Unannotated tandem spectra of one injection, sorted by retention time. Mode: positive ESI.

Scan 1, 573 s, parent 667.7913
99.0803 (0.047)
117.0884 (0.089)
186.1183 (0.084)
233.1770 (0.092)
264.1670 (0.040)
264.2779 (0.039)
302.1949 (0.055)
306.2029 (0.075)
389.2573 (0.044)
390.2026 (0.039)
416.2722 (0.051)
664.4679 (0.080)
664.9373 (0.062)
665.1378 (0.062)
665.3891 (0.056)
665.4514 (0.132)
665.5150 (0.064)
665.6440 (0.044)
665.7896 (0.049)
665.9579 (0.115)
666.2020 (0.118)
667.7872 (1.000)

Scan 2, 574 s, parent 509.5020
89.0612 (0.223)
123.0793 (0.187)
133.0835 (0.345)
148.9686 (0.245)
180.1624 (0.166)
208.9051 (0.216)
216.0302 (0.209)
232.9663 (0.166)
243.0906 (0.166)
244.2518 (0.295)
253.2676 (0.576)
254.2478 (0.532)
281.2925 (0.468)
282.2851 (0.230)
284.3266 (0.274)
298.2583 (0.180)
301.2811 (0.180)
469.2424 (0.194)
493.4373 (0.230)
506.5893 (0.187)
507.3572 (0.237)
509.4945 (1.000)

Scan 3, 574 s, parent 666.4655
195.1495 (0.389)
213.0834 (0.356)
233.1710 (0.400)
247.8251 (0.744)
273.1833 (0.356)
291.9612 (0.366)
359.2338 (0.389)
380.2549 (0.411)
396.0175 (0.389)
495.2715 (0.555)
525.8377 (0.522)
552.9868 (0.489)
635.4545 (0.378)
643.8904 (0.366)
645.6308 (0.489)
648.7993 (0.366)
656.6036 (0.378)
662.4849 (0.555)
663.4206 (0.400)
663.4777 (0.866)
664.4575 (1.000)
666.4576 (0.578)

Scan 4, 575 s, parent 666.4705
81.0312 (0.462)
101.0951 (0.377)
157.0099 (0.302)
169.0398 (0.302)
173.0638 (0.321)
186.1270 (0.283)
247.8326 (0.594)
267.1727 (0.349)
271.1477 (0.330)
435.2797 (0.292)
447.2868 (0.349)
459.3377 (0.302)
494.8081 (0.311)
531.3878 (0.311)
608.3859 (0.330)
662.2571 (0.368)
663.3137 (0.396)
663.4520 (0.481)
663.9515 (0.292)
664.4637 (1.000)
664.5374 (0.302)
666.4760 (0.302)

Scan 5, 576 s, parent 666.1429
157.1219 (0.641)
209.0842 (0.731)
267.1773 (0.718)
268.1362 (0.397)
307.7032 (0.410)
423.2864 (0.449)
430.3057 (0.436)
495.2607 (0.333)
518.3565 (0.333)
613.3560 (0.346)
658.0591 (0.641)
662.4526 (1.000)
662.9700 (0.436)
663.4541 (0.744)
663.5514 (0.487)
664.4688 (0.641)

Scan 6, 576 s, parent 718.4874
81.0325 (0.104)
241.1996 (0.088)
279.1265 (0.096)
344.1172 (0.085)
389.2640 (0.088)
395.2506 (0.082)
438.3025 (0.088)
474.6812 (0.109)
493.3271 (0.144)
664.3182 (0.098)
698.9568 (0.088)
714.3657 (0.090)
714.5182 (0.085)
715.4842 (0.338)
715.5345 (0.316)
715.9821 (0.370)
716.0557 (0.162)
716.4014 (0.088)
716.4893 (0.521)
716.5969 (0.183)
716.8098 (0.237)
718.4866 (1.000)

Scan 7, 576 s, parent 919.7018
340.9246 (0.070)
677.9781 (0.080)
724.7390 (0.077)
724.9871 (0.075)
758.4552 (0.070)
789.9940 (0.084)
790.8323 (0.077)
814.0491 (0.075)
832.1138 (0.070)
838.5501 (0.091)
915.6189 (0.107)
915.9179 (0.073)
916.1376 (0.086)
916.2990 (0.109)
916.6217 (0.173)
917.0728 (0.089)
917.1345 (0.093)
917.1776 (0.084)
917.6050 (0.161)
917.6728 (0.150)
918.1096 (0.134)
919.7079 (1.000)

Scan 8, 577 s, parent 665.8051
215.1521 (0.283)
244.1682 (0.327)
248.1692 (0.283)
266.1804 (0.310)
273.6938 (0.274)
275.2051 (0.336)
372.2400 (0.319)
380.7646 (0.265)
383.1510 (0.451)
429.2887 (0.425)
462.3488 (0.292)
470.5346 (0.283)
482.3326 (0.274)
496.8109 (0.327)
578.2668 (0.292)
630.3461 (0.354)
646.9851 (0.319)
662.4766 (0.336)
663.3434 (0.389)
663.4593 (1.000)
663.5266 (0.310)
663.9376 (0.336)

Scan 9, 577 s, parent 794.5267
215.1441 (0.086)
237.1111 (0.091)
359.1834 (0.124)
447.3064 (0.099)
474.3164 (0.091)
569.3863 (0.089)
674.4700 (0.086)
699.9760 (0.127)
715.9845 (0.135)
727.4866 (0.119)
790.2870 (0.089)
790.5096 (0.183)
790.5783 (0.107)
790.8463 (0.140)
791.0595 (0.282)
791.5083 (0.094)
791.5598 (0.170)
791.8387 (0.124)
791.9993 (0.091)
792.0831 (0.119)
792.5349 (0.251)
794.5269 (1.000)

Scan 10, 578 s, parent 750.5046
155.0049 (0.072)
186.1185 (0.083)
320.3295 (0.070)
354.3074 (0.075)
372.2337 (0.091)
414.7356 (0.094)
430.9393 (0.091)
460.9940 (0.110)
480.3553 (0.089)
495.3393 (0.121)
594.9191 (0.075)
660.8576 (0.070)
671.9218 (0.072)
690.4978 (0.086)
746.5093 (0.075)
747.0380 (0.257)
747.1437 (0.099)
747.4980 (0.190)
748.5269 (0.091)
748.7130 (0.089)
748.9799 (0.072)
750.5019 (1.000)

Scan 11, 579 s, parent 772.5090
108.0817 (0.094)
117.0885 (0.100)
173.0780 (0.082)
186.1241 (0.078)
243.1569 (0.105)
283.2624 (0.074)
307.2632 (0.162)
309.2814 (0.100)
514.3588 (0.088)
532.3688 (0.096)
717.1769 (0.084)
733.2614 (0.074)
768.5311 (0.082)
768.8622 (0.148)
769.0397 (0.197)
769.1968 (0.082)
769.5416 (0.330)
769.6060 (0.115)
770.0367 (0.088)
770.5364 (0.104)
770.5994 (0.086)
772.5135 (1.000)

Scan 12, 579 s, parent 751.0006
165.0906 (0.146)
322.2192 (0.146)
395.3792 (0.194)
397.3001 (0.146)
404.2336 (0.162)
407.3884 (0.146)
409.4704 (0.216)
484.2864 (0.157)
493.3495 (0.184)
563.3763 (0.146)
674.4271 (0.162)
709.7240 (0.162)
732.4626 (0.157)
735.5494 (0.140)
746.5496 (0.211)
747.1198 (0.151)
747.5359 (0.486)
748.0269 (0.481)
748.4924 (0.189)
748.5969 (0.167)
748.8518 (0.178)
751.0045 (1.000)

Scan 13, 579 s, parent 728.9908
117.0917 (0.196)
123.0405 (0.200)
267.1726 (0.154)
282.1552 (0.119)
283.1960 (0.142)
283.2643 (0.169)
308.2697 (0.173)
487.3333 (0.127)
505.3355 (0.127)
616.4175 (0.119)
676.9474 (0.119)
685.4278 (0.242)
691.3904 (0.131)
725.0118 (0.119)
725.5214 (0.158)
726.3809 (0.119)
726.5092 (0.223)
726.5722 (0.127)
726.9545 (0.138)
727.0064 (0.323)
727.4470 (0.208)
728.9865 (1.000)

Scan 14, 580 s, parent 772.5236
117.0953 (0.422)
185.1131 (0.534)
214.0823 (0.378)
283.2645 (0.400)
307.2655 (0.634)
309.2818 (0.456)
311.2890 (0.712)
327.8706 (0.634)
401.2893 (0.467)
473.9836 (0.378)
554.3757 (0.445)
671.4629 (0.544)
716.1315 (0.534)
751.5112 (0.389)
768.3721 (0.467)
768.4988 (0.867)
769.5532 (0.967)
769.6055 (0.556)
769.7504 (0.656)
770.0328 (1.000)
770.5196 (0.778)
770.8367 (0.556)

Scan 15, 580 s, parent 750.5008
117.0897 (0.089)
222.1477 (0.089)
239.1521 (0.084)
262.2540 (0.084)
283.2596 (0.238)
307.2580 (0.100)
308.2616 (0.089)
309.2769 (0.108)
364.2147 (0.092)
409.2693 (0.159)
429.2643 (0.097)
670.4712 (0.132)
739.5943 (0.084)
746.5270 (0.211)
746.8091 (0.116)
747.0199 (0.119)
747.1464 (0.089)
747.4672 (0.084)
747.5246 (0.111)
748.0203 (0.141)
748.4999 (0.108)
750.5084 (1.000)

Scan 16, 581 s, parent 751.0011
155.0668 (0.135)
215.1481 (0.205)
243.1283 (0.140)
306.2092 (0.153)
307.2625 (0.179)
308.2755 (0.179)
336.9779 (0.149)
389.2325 (0.210)
422.2500 (0.157)
498.3357 (0.153)
624.1010 (0.140)
670.4712 (0.179)
677.2241 (0.166)
738.9999 (0.249)
741.5809 (0.149)
747.4985 (0.205)
748.0388 (0.389)
748.5198 (0.144)
749.0005 (0.441)
749.3235 (0.149)
749.4597 (0.188)
750.9936 (1.000)

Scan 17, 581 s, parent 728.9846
121.0770 (0.151)
133.0862 (0.141)
181.0896 (0.175)
195.1427 (0.155)
209.0375 (0.136)
228.8266 (0.155)
266.1123 (0.165)
283.2684 (0.369)
283.6881 (0.136)
387.2286 (0.146)
646.4158 (0.160)
657.3858 (0.175)
685.4312 (0.189)
690.4407 (0.170)
724.4915 (0.146)
724.9890 (0.223)
725.4915 (0.301)
726.4352 (0.146)
726.4969 (0.413)
727.0122 (0.252)
727.4650 (0.296)
728.9941 (1.000)

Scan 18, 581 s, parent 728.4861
228.2024 (0.105)
233.1774 (0.108)
307.2690 (0.132)
409.2240 (0.128)
417.2567 (0.112)
421.7570 (0.115)
458.4031 (0.118)
537.4443 (0.112)
600.0959 (0.125)
624.4433 (0.115)
661.0200 (0.132)
685.4323 (0.115)
685.8329 (0.179)
687.3101 (0.112)
689.0103 (0.135)
690.2810 (0.125)
701.8176 (0.115)
724.7544 (0.149)
725.4924 (0.128)
726.0057 (0.196)
726.5060 (0.277)
728.4813 (1.000)

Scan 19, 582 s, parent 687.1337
89.0589 (0.111)
102.0716 (0.137)
175.1252 (0.104)
247.1565 (0.126)
247.8421 (0.119)
277.2325 (0.111)
334.7256 (0.104)
400.9960 (0.126)
467.8092 (0.111)
527.6815 (0.115)
553.8591 (0.111)
624.8961 (0.126)
682.8275 (0.119)
683.4823 (0.574)
683.9729 (0.400)
684.4619 (0.311)
684.9679 (0.719)
685.3622 (0.193)
685.4382 (0.259)
685.4858 (0.348)
685.5240 (0.245)
687.1316 (1.000)

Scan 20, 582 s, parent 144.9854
121.9651 (1.000)
123.9614 (0.038)
131.9606 (0.432)
133.9598 (0.027)
144.9816 (0.302)

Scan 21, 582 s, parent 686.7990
195.1589 (0.113)
235.1625 (0.096)
287.8660 (0.090)
341.2175 (0.101)
377.2184 (0.090)
389.2513 (0.101)
438.3106 (0.090)
461.2563 (0.104)
623.3063 (0.090)
662.4173 (0.101)
682.9922 (0.138)
683.4277 (0.118)
683.4797 (0.293)
683.7422 (0.096)
683.8468 (0.127)
683.9808 (0.468)
684.2779 (0.115)
684.4676 (0.662)
684.5491 (0.096)
684.9724 (0.631)
685.1443 (0.110)
686.7986 (1.000)

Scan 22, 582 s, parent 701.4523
201.1069 (0.283)
282.2738 (0.323)
283.2621 (0.626)
284.2924 (0.293)
309.1907 (0.333)
325.2209 (0.344)
373.2544 (0.596)
394.3113 (0.364)
398.2848 (0.333)
505.3559 (0.323)
601.4144 (0.313)
649.4483 (0.444)
679.9178 (0.323)
697.9816 (0.545)
698.4791 (0.838)
698.5554 (0.333)
698.9445 (0.303)
699.3514 (0.364)
699.4250 (0.515)
699.4781 (0.444)
699.7984 (0.859)
701.4543 (1.000)

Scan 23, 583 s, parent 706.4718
83.0570 (0.094)
114.8865 (0.181)
119.0864 (0.090)
189.1279 (0.120)
289.8664 (0.094)
335.1712 (0.090)
337.2214 (0.094)
352.1604 (0.094)
435.0260 (0.114)
587.3680 (0.134)
686.1306 (0.097)
686.8049 (0.141)
687.4628 (0.104)
688.7822 (0.107)
702.4562 (0.281)
702.7905 (0.338)
702.9951 (0.127)
703.5189 (0.137)
703.9678 (0.124)
704.4197 (0.097)
704.5009 (0.144)
706.4727 (1.000)

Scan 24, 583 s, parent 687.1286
138.1069 (0.037)
233.1775 (0.052)
244.1676 (0.067)
267.1705 (0.036)
283.2485 (0.039)
330.2260 (0.040)
350.2291 (0.037)
421.9633 (0.037)
448.2996 (0.042)
529.4471 (0.042)
681.2997 (0.037)
683.3378 (0.042)
683.4808 (0.187)
683.5502 (0.037)
683.9822 (0.135)
684.3934 (0.051)
684.4638 (0.596)
684.9623 (0.313)
685.1190 (0.059)
685.4545 (0.247)
687.1298 (1.000)

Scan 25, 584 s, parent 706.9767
133.0920 (0.102)
166.1289 (0.117)
171.7855 (0.102)
217.0525 (0.102)
217.0959 (0.088)
289.0563 (0.102)
291.1423 (0.085)
371.2360 (0.096)
537.2509 (0.114)
542.3549 (0.096)
565.9402 (0.088)
662.4429 (0.161)
685.6127 (0.105)
687.1281 (0.091)
701.8935 (0.094)
703.4723 (0.143)
703.9929 (0.085)
704.0259 (0.126)
704.5023 (0.146)
704.9843 (0.105)
705.3448 (0.187)
706.9753 (1.000)

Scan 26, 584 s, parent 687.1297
87.0397 (0.051)
117.0906 (0.043)
215.1463 (0.065)
244.1636 (0.048)
247.1592 (0.046)
283.2559 (0.048)
336.9700 (0.042)
466.3380 (0.040)
657.2690 (0.055)
659.6245 (0.050)
672.4565 (0.054)
681.6556 (0.046)
683.4731 (0.158)
683.9826 (0.172)
684.4639 (0.512)
684.7056 (0.054)
684.9653 (0.398)
685.1400 (0.102)
685.3619 (0.069)
685.4392 (0.228)
685.5366 (0.046)
687.1319 (1.000)

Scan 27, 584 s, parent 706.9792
175.1362 (0.111)
194.1145 (0.143)
197.0773 (0.104)
229.1338 (0.108)
237.0792 (0.115)
268.1622 (0.111)
271.8366 (0.143)
423.7848 (0.104)
533.3439 (0.151)
561.4255 (0.104)
662.3436 (0.122)
689.0644 (0.108)
697.3838 (0.118)
698.4565 (0.115)
703.4594 (0.240)
703.5109 (0.201)
703.5499 (0.186)
703.9100 (0.122)
703.9956 (0.118)
704.4863 (0.108)
704.9925 (0.441)
706.9755 (1.000)

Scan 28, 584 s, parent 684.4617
87.0443 (0.105)
179.1158 (0.122)
266.8456 (0.138)
283.2691 (0.112)
313.1779 (0.109)
325.2224 (0.115)
331.2286 (0.132)
389.2466 (0.174)
429.2125 (0.145)
507.9606 (0.109)
611.3986 (0.109)
625.9149 (0.105)
680.2339 (0.112)
680.9688 (0.280)
681.2097 (0.158)
681.4603 (0.431)
682.1870 (0.109)
682.3439 (0.118)
682.4743 (0.467)
684.4645 (1.000)

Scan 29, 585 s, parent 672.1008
117.0895 (0.298)
175.1334 (0.151)
200.1230 (0.132)
233.1755 (0.148)
234.1759 (0.120)
267.1626 (0.108)
375.2092 (0.169)
381.7399 (0.132)
389.2638 (0.142)
424.7539 (0.120)
487.0901 (0.108)
668.8243 (0.135)
668.9860 (0.163)
669.3256 (0.123)
669.4784 (0.191)
669.5338 (0.111)
669.5850 (0.120)
669.9434 (0.311)
670.2073 (0.459)
670.4587 (0.858)
670.5992 (0.111)
672.1042 (1.000)

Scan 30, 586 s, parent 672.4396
81.0298 (0.089)
117.0950 (0.083)
137.1042 (0.124)
156.0965 (0.054)
175.1308 (0.158)
177.1291 (0.119)
186.1255 (0.091)
215.1586 (0.185)
229.1396 (0.057)
283.2635 (0.213)
302.7144 (0.061)
475.3044 (0.065)
641.4626 (0.076)
669.3702 (0.057)
669.4749 (0.064)
669.9528 (0.088)
670.2101 (0.145)
670.4635 (0.271)
670.6363 (0.081)
670.7119 (0.072)
670.8011 (0.056)
672.4376 (1.000)

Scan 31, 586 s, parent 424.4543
107.0872 (0.041)
116.9864 (0.030)
148.0418 (0.051)
148.0818 (0.038)
149.0384 (0.049)
167.0549 (0.047)
174.0950 (0.058)
191.1357 (0.045)
193.1158 (0.039)
199.0157 (0.058)
200.1986 (0.103)
240.2548 (0.036)
241.1122 (0.036)
295.1477 (0.045)
357.9783 (0.036)
367.1646 (0.047)
379.1670 (0.034)
405.1763 (0.039)
406.2183 (0.034)
407.0041 (0.047)
422.3695 (0.038)
424.4514 (1.000)

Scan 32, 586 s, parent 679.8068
85.1019 (0.110)
93.0711 (0.110)
115.0758 (0.117)
195.1547 (0.110)
215.1464 (0.223)
267.1780 (0.223)
279.1937 (0.120)
409.2685 (0.179)
430.2784 (0.113)
493.3358 (0.131)
496.2635 (0.110)
524.8556 (0.117)
604.6869 (0.158)
658.1048 (0.127)
676.3739 (0.134)
676.4454 (0.203)
676.7887 (0.680)
677.1214 (1.000)
677.3363 (0.137)
677.4559 (0.498)
677.7853 (0.474)
678.0811 (0.158)

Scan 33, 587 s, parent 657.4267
154.9721 (0.149)
172.1091 (0.163)
185.1141 (0.127)
283.1471 (0.127)
283.2580 (0.208)
327.2990 (0.131)
337.1133 (0.163)
415.0881 (0.127)
428.2705 (0.145)
477.2595 (0.176)
495.0773 (0.167)
509.3193 (0.140)
582.3930 (0.140)
654.4824 (0.158)
654.9612 (0.240)
655.2201 (0.172)
655.3294 (0.131)
655.3656 (0.163)
655.4541 (0.149)
655.5146 (0.145)
655.7658 (0.208)
657.4241 (1.000)

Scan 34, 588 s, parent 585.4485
80.9482 (0.040)
131.0628 (0.032)
168.0710 (0.037)
191.0147 (0.039)
205.0731 (0.031)
227.9048 (0.037)
247.0464 (0.032)
269.9947 (0.041)
286.2998 (0.037)
294.1763 (0.035)
352.9602 (0.040)
389.2473 (0.031)
516.5413 (0.045)
529.3917 (0.061)
544.0353 (0.043)
559.0075 (0.062)
560.4822 (0.037)
583.2851 (0.143)
583.3602 (0.089)
583.4153 (0.032)
583.4679 (0.040)
585.4500 (1.000)

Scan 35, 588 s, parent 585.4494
144.9105 (0.012)
217.1259 (0.012)
229.0979 (0.013)
246.1663 (0.016)
248.0619 (0.014)
251.1559 (0.014)
379.2296 (0.013)
393.9967 (0.014)
468.3498 (0.015)
526.2625 (0.013)
527.1044 (0.016)
529.3857 (0.056)
542.8774 (0.017)
558.0237 (0.018)
563.5718 (0.013)
576.6226 (0.014)
582.3052 (0.013)
582.4154 (0.016)
583.3347 (0.020)
583.3877 (0.021)
583.4312 (0.035)
585.4491 (1.000)

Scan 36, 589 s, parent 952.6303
117.0900 (0.059)
283.2586 (0.095)
455.2239 (0.062)
554.8925 (0.088)
582.4042 (0.062)
628.5157 (0.086)
633.3149 (0.095)
672.4185 (0.059)
682.4205 (0.068)
701.4777 (0.066)
802.4323 (0.062)
837.1960 (0.073)
870.5708 (0.062)
900.2795 (0.077)
949.0847 (0.097)
949.1469 (0.062)
949.3192 (0.216)
949.6113 (0.189)
950.1217 (0.165)
950.6346 (0.174)
951.0717 (0.075)
952.6322 (1.000)

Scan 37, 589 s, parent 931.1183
283.2618 (0.219)
409.2830 (0.102)
465.2701 (0.110)
473.8622 (0.106)
757.9990 (0.110)
762.6456 (0.102)
778.9886 (0.120)
841.3149 (0.124)
846.5682 (0.145)
847.5521 (0.166)
852.0704 (0.113)
863.2703 (0.106)
871.5836 (0.148)
891.3268 (0.110)
903.0440 (0.102)
926.6769 (0.102)
927.1514 (0.159)
927.6108 (0.170)
928.1310 (0.318)
928.6602 (0.205)
929.1324 (0.283)
931.1169 (1.000)

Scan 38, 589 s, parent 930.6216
255.2229 (0.112)
283.2665 (0.250)
313.1537 (0.075)
363.2101 (0.072)
641.4364 (0.066)
706.4827 (0.072)
842.6113 (0.083)
847.5751 (0.145)
880.6275 (0.081)
885.9444 (0.075)
917.9348 (0.064)
926.1711 (0.064)
926.9765 (0.104)
927.1234 (0.124)
927.6000 (0.120)
927.6486 (0.153)
927.7451 (0.064)
928.1266 (0.205)
928.2696 (0.066)
928.6096 (0.161)
929.0851 (0.083)
930.6153 (1.000)

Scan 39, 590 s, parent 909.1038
195.0647 (0.054)
249.0598 (0.054)
283.2674 (0.094)
284.2652 (0.060)
547.3409 (0.060)
824.5441 (0.073)
826.0577 (0.058)
826.5491 (0.071)
834.2994 (0.054)
845.7098 (0.068)
847.5706 (0.068)
864.2924 (0.060)
869.1000 (0.073)
905.1620 (0.061)
905.6326 (0.145)
905.9449 (0.080)
906.0776 (0.109)
906.1144 (0.228)
906.2222 (0.092)
906.6279 (0.165)
907.1090 (0.133)
909.1012 (1.000)

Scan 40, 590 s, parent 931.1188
283.2630 (0.185)
284.2666 (0.065)
327.2004 (0.083)
337.9011 (0.083)
363.0118 (0.051)
482.2236 (0.055)
520.8141 (0.053)
597.8446 (0.100)
690.7549 (0.057)
781.5394 (0.061)
823.6253 (0.055)
870.9240 (0.086)
871.8776 (0.061)
891.2554 (0.065)
927.6448 (0.187)
927.8951 (0.075)
928.1257 (0.136)
928.6166 (0.316)
928.6944 (0.053)
928.8306 (0.057)
929.1257 (0.128)
931.1232 (1.000)

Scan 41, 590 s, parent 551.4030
165.0700 (0.111)
178.0945 (0.103)
179.0610 (0.087)
195.0633 (0.083)
195.9748 (0.095)
208.1334 (0.099)
236.0562 (0.143)
260.2014 (0.139)
261.1215 (0.087)
270.2030 (0.103)
281.0628 (0.107)
292.9634 (0.119)
298.3504 (0.540)
299.3510 (0.198)
326.3429 (0.091)
401.0753 (0.127)
464.0609 (0.099)
548.3214 (0.111)
548.6082 (0.798)
549.3342 (0.087)
549.6180 (0.218)
551.4007 (1.000)

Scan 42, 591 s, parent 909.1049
283.2622 (0.073)
375.1569 (0.037)
378.1947 (0.040)
468.8461 (0.048)
780.4800 (0.061)
803.9847 (0.042)
823.2446 (0.038)
826.0396 (0.064)
827.0925 (0.068)
845.0921 (0.055)
871.5779 (0.039)
897.0408 (0.038)
904.6031 (0.042)
905.0802 (0.075)
905.4897 (0.045)
905.5992 (0.201)
906.1108 (0.214)
906.5593 (0.065)
906.9044 (0.048)
907.0450 (0.044)
907.1079 (0.059)
909.1017 (1.000)

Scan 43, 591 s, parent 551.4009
101.0765 (0.057)
163.1234 (0.053)
171.1031 (0.073)
233.1783 (0.046)
291.0763 (0.053)
296.3273 (0.049)
298.2591 (0.055)
298.3418 (0.190)
299.0633 (0.055)
320.7340 (0.068)
323.1453 (0.077)
325.1563 (0.051)
405.1676 (0.046)
453.1890 (0.057)
457.1968 (0.057)
469.9156 (0.046)
494.0039 (0.060)
515.1236 (0.053)
548.6100 (0.172)
549.3844 (0.079)
549.6190 (0.214)
551.4067 (1.000)

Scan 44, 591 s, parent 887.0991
206.1395 (0.103)
283.2617 (0.167)
284.2725 (0.122)
309.2733 (0.125)
333.2818 (0.094)
521.3531 (0.106)
583.8685 (0.125)
687.4546 (0.106)
743.1788 (0.097)
751.4635 (0.109)
753.5316 (0.100)
802.0261 (0.106)
863.5810 (0.103)
883.5933 (0.325)
884.0939 (0.307)
884.2957 (0.097)
884.6038 (0.158)
885.0754 (0.189)
885.1240 (0.103)
885.4276 (0.103)
885.5773 (0.307)
887.0952 (1.000)

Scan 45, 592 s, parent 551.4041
81.0304 (0.033)
209.1044 (0.036)
243.0260 (0.043)
298.3510 (0.185)
307.1608 (0.041)
317.0067 (0.042)
317.2455 (0.033)
343.1044 (0.035)
399.1337 (0.036)
483.1754 (0.046)
525.4175 (0.039)
534.4050 (0.038)
543.4334 (0.046)
548.2953 (0.043)
548.3552 (0.069)
548.6021 (0.184)
548.6448 (0.114)
549.2632 (0.045)
549.3136 (0.078)
549.4428 (0.036)
549.6140 (0.205)
551.4000 (1.000)

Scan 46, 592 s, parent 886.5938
108.0847 (0.064)
149.1343 (0.060)
171.1264 (0.060)
283.2616 (0.088)
324.8343 (0.062)
360.2426 (0.064)
538.3452 (0.058)
671.5615 (0.058)
715.4813 (0.058)
794.0675 (0.065)
803.6079 (0.058)
825.0408 (0.060)
837.2427 (0.057)
871.5916 (0.097)
882.5775 (0.076)
882.6169 (0.074)
883.5908 (0.284)
883.6791 (0.069)
884.0873 (0.397)
884.6135 (0.295)
885.0879 (0.136)
886.5947 (1.000)

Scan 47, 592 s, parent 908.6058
154.0855 (0.054)
194.0879 (0.048)
245.1340 (0.051)
255.1135 (0.048)
255.2316 (0.075)
283.2647 (0.171)
284.2637 (0.067)
309.2797 (0.075)
455.1447 (0.057)
518.2535 (0.056)
532.3681 (0.078)
794.5378 (0.054)
887.5569 (0.051)
904.5651 (0.068)
904.6333 (0.079)
905.0828 (0.067)
905.2904 (0.107)
905.6012 (0.376)
906.1084 (0.248)
906.5943 (0.280)
907.0147 (0.107)
908.6039 (1.000)

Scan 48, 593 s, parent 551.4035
148.9374 (0.034)
175.1339 (0.034)
176.0732 (0.043)
215.1155 (0.032)
270.9528 (0.041)
296.3407 (0.044)
298.3455 (0.121)
299.3494 (0.067)
305.1384 (0.041)
321.2386 (0.041)
353.1877 (0.036)
409.4265 (0.033)
449.1892 (0.049)
459.7975 (0.038)
493.2380 (0.033)
509.2484 (0.045)
548.4716 (0.034)
548.6112 (0.210)
549.2889 (0.051)
549.4783 (0.034)
549.6152 (0.096)
551.4008 (1.000)

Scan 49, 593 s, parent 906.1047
215.1359 (0.136)
283.2587 (0.148)
309.2778 (0.209)
311.2745 (0.088)
352.7495 (0.091)
575.4147 (0.112)
627.0682 (0.097)
670.4608 (0.088)
720.9908 (0.094)
788.5055 (0.097)
808.3237 (0.103)
824.5373 (0.097)
825.6223 (0.127)
826.5670 (0.170)
871.0801 (0.112)
874.5688 (0.164)
902.1085 (0.097)
902.5814 (0.112)
902.9441 (0.091)
903.5870 (0.100)
903.6404 (0.124)
906.0983 (1.000)

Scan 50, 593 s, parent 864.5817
118.9570 (0.078)
133.0923 (0.086)
214.0138 (0.074)
283.2684 (0.102)
295.2717 (0.088)
598.3555 (0.081)
777.4990 (0.078)
779.0126 (0.081)
779.4986 (0.083)
784.0319 (0.086)
802.5328 (0.088)
827.0444 (0.097)
827.5629 (0.078)
842.3829 (0.081)
859.0383 (0.078)
861.0974 (0.078)
861.4948 (0.083)
861.5698 (0.499)
862.0820 (0.392)
862.2530 (0.150)
862.5693 (0.359)
864.5750 (1.000)

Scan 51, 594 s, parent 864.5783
217.1076 (0.040)
283.2644 (0.075)
424.2594 (0.028)
612.3959 (0.030)
647.4298 (0.028)
768.2747 (0.031)
780.5105 (0.032)
780.5501 (0.033)
780.9899 (0.028)
782.5355 (0.031)
784.5156 (0.029)
785.5524 (0.046)
809.1987 (0.031)
810.1158 (0.027)
829.6138 (0.041)
860.5608 (0.037)
861.0616 (0.074)
861.5710 (0.402)
861.8779 (0.036)
862.0774 (0.272)
862.5764 (0.226)
864.5783 (1.000)

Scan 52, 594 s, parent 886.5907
79.0527 (0.087)
283.2665 (0.139)
284.2634 (0.075)
309.2781 (0.122)
464.0321 (0.066)
601.9789 (0.077)
614.9951 (0.077)
782.7881 (0.101)
800.5363 (0.096)
801.5421 (0.073)
805.0381 (0.092)
823.5829 (0.077)
859.5884 (0.077)
880.9474 (0.085)
882.6042 (0.075)
883.1201 (0.075)
883.5873 (0.875)
884.0211 (0.181)
884.0938 (0.833)
884.5955 (0.580)
885.0549 (0.106)
886.5952 (1.000)

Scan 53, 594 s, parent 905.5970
109.0622 (0.091)
203.1434 (0.108)
269.0946 (0.091)
283.2745 (0.115)
339.2999 (0.094)
704.4147 (0.121)
817.5229 (0.101)
818.5710 (0.148)
823.7660 (0.125)
824.5410 (0.135)
826.5544 (0.280)
839.6033 (0.104)
844.5917 (0.094)
852.2321 (0.121)
870.5767 (0.148)
871.0894 (0.135)
871.1949 (0.111)
901.6071 (0.108)
902.0834 (0.101)
902.5984 (0.175)
903.1249 (0.229)
905.5957 (1.000)

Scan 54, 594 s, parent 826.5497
89.0635 (0.077)
102.0592 (0.079)
271.2335 (0.100)
309.2765 (0.197)
310.2867 (0.081)
353.2344 (0.072)
441.2907 (0.072)
498.3375 (0.081)
701.9688 (0.077)
759.0016 (0.106)
769.0157 (0.075)
770.9422 (0.072)
822.2421 (0.339)
822.5681 (1.000)
822.8973 (0.582)
823.0168 (0.106)
823.2357 (0.387)
823.5947 (0.088)
824.0579 (0.100)
824.5497 (0.140)
825.0226 (0.131)
826.5552 (0.760)

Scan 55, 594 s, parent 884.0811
217.1087 (0.084)
263.2239 (0.056)
283.2641 (0.125)
309.2821 (0.163)
493.2175 (0.060)
779.2712 (0.064)
791.5286 (0.060)
839.4813 (0.071)
848.7664 (0.080)
849.0471 (0.082)
854.8034 (0.065)
878.7413 (0.058)
880.2869 (0.138)
880.6011 (0.307)
880.7442 (0.065)
880.9482 (0.217)
881.0958 (0.060)
881.5665 (0.082)
881.6107 (0.075)
881.9062 (0.082)
882.1025 (0.116)
884.0911 (1.000)

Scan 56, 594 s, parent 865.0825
283.2623 (0.045)
309.1390 (0.025)
309.2770 (0.048)
448.3116 (0.025)
638.3967 (0.024)
670.9293 (0.028)
782.5312 (0.066)
782.7888 (0.024)
804.5469 (0.034)
809.5220 (0.024)
833.5657 (0.026)
843.0061 (0.028)
859.8739 (0.024)
860.6381 (0.029)
860.9097 (0.026)
860.9432 (0.027)
861.5760 (0.497)
862.0748 (0.637)
862.5807 (0.345)
863.0834 (0.127)
863.5198 (0.030)
865.0855 (1.000)

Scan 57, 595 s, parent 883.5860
81.0708 (0.070)
309.2760 (0.138)
401.2487 (0.077)
610.8466 (0.068)
712.4687 (0.081)
775.3405 (0.079)
796.0411 (0.090)
801.5369 (0.105)
804.5417 (0.110)
805.0532 (0.105)
823.2934 (0.075)
842.3419 (0.068)
857.3433 (0.072)
879.5873 (0.090)
880.2875 (0.296)
880.6049 (0.136)
880.6573 (0.072)
880.9596 (0.237)
881.0958 (0.114)
881.2902 (0.136)
881.6052 (0.164)
883.5835 (1.000)

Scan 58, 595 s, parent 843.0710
93.0664 (0.059)
228.1550 (0.061)
273.1904 (0.074)
283.2594 (0.123)
309.2776 (0.140)
310.2762 (0.063)
389.2680 (0.066)
423.2390 (0.057)
603.8693 (0.057)
723.4331 (0.059)
745.0366 (0.057)
746.5026 (0.055)
756.5359 (0.061)
761.0291 (0.077)
785.9254 (0.055)
839.5616 (0.484)
839.9239 (0.061)
840.0679 (0.717)
840.5667 (0.475)
841.0753 (0.346)
841.1470 (0.083)
843.0718 (1.000)

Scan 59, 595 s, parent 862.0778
243.1727 (0.088)
283.2613 (0.342)
309.2772 (0.170)
383.1705 (0.121)
435.2784 (0.104)
575.2719 (0.093)
698.4556 (0.090)
706.1592 (0.104)
718.9203 (0.088)
774.4728 (0.101)
775.5364 (0.112)
781.0339 (0.099)
782.5765 (0.093)
848.5109 (0.096)
858.1661 (0.099)
858.5938 (0.099)
858.6359 (0.096)
859.0985 (0.134)
859.5925 (0.181)
859.9954 (0.101)
860.5632 (0.118)
862.0770 (1.000)

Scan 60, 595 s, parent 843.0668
283.2649 (0.094)
284.2671 (0.063)
309.2808 (0.079)
393.2549 (0.056)
501.2869 (0.053)
663.4188 (0.050)
738.7657 (0.078)
772.5481 (0.055)
779.4066 (0.053)
781.5366 (0.066)
794.3256 (0.050)
797.5574 (0.069)
805.0383 (0.066)
839.4786 (0.060)
839.5661 (1.000)
839.8467 (0.073)
840.0602 (0.930)
840.4963 (0.096)
840.5716 (0.599)
841.0432 (0.160)
841.2386 (0.051)
843.0711 (0.954)

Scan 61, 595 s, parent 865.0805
279.1922 (0.046)
283.2641 (0.054)
284.2673 (0.066)
309.2784 (0.061)
313.1581 (0.049)
394.7609 (0.053)
569.4327 (0.046)
673.4305 (0.046)
749.5319 (0.047)
780.5176 (0.074)
782.5306 (0.091)
783.5144 (0.079)
793.9211 (0.056)
820.5801 (0.049)
839.5560 (0.053)
846.9064 (0.054)
861.0735 (0.070)
861.5712 (1.000)
862.0740 (0.952)
862.5842 (0.339)
863.0750 (0.249)
865.0815 (0.872)

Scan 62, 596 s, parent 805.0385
117.0919 (0.140)
123.0390 (0.081)
175.1302 (0.081)
186.1183 (0.086)
187.0729 (0.101)
234.1733 (0.081)
285.2001 (0.079)
307.0422 (0.091)
325.1243 (0.084)
469.3292 (0.074)
506.3538 (0.089)
696.8189 (0.074)
768.1193 (0.074)
792.5008 (0.084)
799.0455 (0.079)
801.0370 (0.132)
801.5380 (0.180)
802.0369 (0.170)
802.5143 (0.195)
802.8757 (0.076)
803.0474 (0.183)
805.0379 (1.000)

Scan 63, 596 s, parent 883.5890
85.1040 (0.105)
197.1278 (0.108)
340.1860 (0.092)
429.2880 (0.114)
441.3534 (0.166)
633.3209 (0.108)
728.9850 (0.098)
729.5145 (0.102)
804.5493 (0.212)
805.5451 (0.092)
811.8166 (0.092)
819.5200 (0.102)
840.8121 (0.092)
849.0485 (0.098)
879.6327 (0.163)
880.2886 (0.264)
880.5992 (0.400)
881.0912 (0.111)
881.2884 (0.154)
881.5943 (0.089)
882.0699 (0.129)
883.5935 (1.000)
